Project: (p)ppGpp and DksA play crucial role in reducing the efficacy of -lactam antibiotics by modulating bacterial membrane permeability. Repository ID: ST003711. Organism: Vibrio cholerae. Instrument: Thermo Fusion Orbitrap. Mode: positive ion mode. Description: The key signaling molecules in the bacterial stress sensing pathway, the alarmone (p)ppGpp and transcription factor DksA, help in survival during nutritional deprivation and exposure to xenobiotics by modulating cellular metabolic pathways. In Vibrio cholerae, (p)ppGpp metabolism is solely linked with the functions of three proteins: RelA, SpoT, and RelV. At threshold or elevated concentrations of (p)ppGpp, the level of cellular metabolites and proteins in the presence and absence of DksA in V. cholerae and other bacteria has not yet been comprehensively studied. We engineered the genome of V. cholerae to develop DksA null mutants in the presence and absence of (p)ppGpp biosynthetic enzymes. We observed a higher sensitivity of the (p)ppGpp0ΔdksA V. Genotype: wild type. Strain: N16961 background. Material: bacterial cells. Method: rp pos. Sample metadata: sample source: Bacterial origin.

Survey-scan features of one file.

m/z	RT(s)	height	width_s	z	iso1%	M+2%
265.1774	611	2.7e4	16	-	-	-
98.9843	611	2.3e4	51	-	-	-
549.4157	611	1.8e4	11	-	-	-
113.0598	611	1.5e4	14	-	-	-
265.2163	611	1.4e4	7	-	-	-
153.0339	611	1.1e4	25	-	-	-
118.0864	611	1.1e4	23	-	-	-
352.2483	613	5.1e4	7	-	-	-
239.1409	613	4.0e4	7	-	-	-
317.2115	613	3.6e4	18	-	-	-
369.1618	613	3.3e4	7	-	-	-
187.1117	613	3.0e4	7	-	-	-
214.2165	613	3.0e4	11	-	-	-
329.2093	613	2.3e4	39	-	-	-
434.3607	613	2.1e4	11	-	-	-
291.1951	613	2.0e4	20	-	-	-
375.2166	613	1.5e4	9	-	-	-
163.0795	615	5.1e4	83	-	-	-
388.3422	615	4.9e4	7	-	-	-
371.1829	615	4.9e4	11	-	-	-
475.2972	615	3.8e4	14	-	-	-
529.8805	615	3.2e4	16	2	59	-
631.2685	615	2.6e4	9	-	-	-
225.1849	615	2.4e4	21	-	-	-
505.3896	615	2.3e4	11	-	-	-
532.3584	615	1.8e4	9	-	-	-
241.1562	615	1.6e4	12	-	-	-
185.0809	615	1.4e4	42	-	-	-
441.3728	616	4.8e4	11	1	31	-
295.1879	616	3.3e4	11	-	-	-
507.8673	616	3.1e4	14	2	73	-
303.1957	616	3.1e4	55	-	-	-
510.3454	616	1.8e4	9	-	-	-
207.1380	616	1.8e4	7	-	-	-
309.1825	616	1.4e4	18	-	-	-
289.2163	618	5.3e4	23	-	-	-
417.1393	618	4.9e4	11	-	-	-
401.0902	618	4.9e4	11	-	-	-
401.1670	618	4.9e4	11	-	-	-
177.1638	618	4.9e4	7	-	-	-
315.1958	618	4.8e4	7	-	-	-
370.3317	618	3.2e4	9	-	-	-
285.1853	618	3.2e4	35	-	-	-
663.2735	618	2.8e4	7	-	-	-
389.1119	618	2.5e4	11	-	-	-
311.1981	618	2.4e4	14	-	-	-
316.1942	618	2.4e4	7	-	-	-
353.3050	618	2.3e4	9	-	-	-
90.0551	618	2.1e4	21	-	-	-
209.1900	618	2.0e4	58	-	-	-
411.0938	618	1.8e4	7	-	-	-
403.0870	618	1.8e4	7	-	-	-
367.3361	618	1.7e4	16	-	-	-
229.1410	618	1.2e4	18	-	-	-
154.1308	618	1.2e4	16	-	-	-
408.3086	620	4.1e4	7	-	-	-
357.2038	620	3.4e4	7	-	-	-
485.8544	620	3.4e4	11	-	-	-
247.2268	620	2.2e4	20	-	-	-
415.1459	620	2.0e4	7	-	-	-
483.3767	620	1.8e4	9	-	-	-
363.6717	620	1.5e4	21	-	-	-
203.1067	620	1.5e4	9	-	-	-
320.2222	620	1.4e4	9	-	-	-
134.0380	620	1.2e4	14	-	-	-
313.2348	622	5.4e4	9	-	-	-
401.2874	622	5.2e4	9	-	-	-
295.2244	622	4.9e4	9	-	-	-
357.2611	622	4.9e4	9	-	-	-
702.4683	622	3.7e4	16	1	43	-
335.2793	622	3.3e4	16	-	-	-
444.4049	622	2.9e4	21	-	-	-
337.3329	622	2.6e4	7	-	-	-
291.2531	622	2.5e4	12	-	-	-
455.7516	622	1.9e4	18	-	-	-
237.2213	622	1.6e4	34	-	-	-
263.2008	622	1.4e4	18	-	-	-
684.2029	622	1.3e4	9	-	-	-
288.2533	622	1.3e4	16	-	-	-
174.1278	622	1.3e4	32	-	-	-
289.2738	622	1.2e4	25	-	-	-
572.4370	624	5.2e4	9	-	-	-
445.3137	624	5.0e4	11	-	-	-
440.3582	624	4.7e4	9	-	-	-
533.3662	624	3.7e4	9	-	-	-
489.3400	624	3.4e4	9	-	-	-
396.3321	624	3.1e4	9	-	-	-
325.1772	624	3.1e4	39	-	-	-
454.2930	624	2.7e4	11	-	-	-
305.2452	624	2.7e4	11	-	-	-
523.6007	624	2.5e4	46	-	-	-
273.2214	624	2.5e4	20	-	-	-
463.8413	624	2.4e4	11	-	-	-
423.3318	624	1.8e4	11	-	-	-
273.2425	624	1.4e4	57	-	-	-
751.1837	624	1.2e4	14	-	-	-
616.4631	625	4.7e4	9	-	-	-
671.5334	625	3.8e4	11	1	58	-
577.3922	625	3.4e4	7	-	-	-
660.4895	625	3.4e4	12	-	-	-
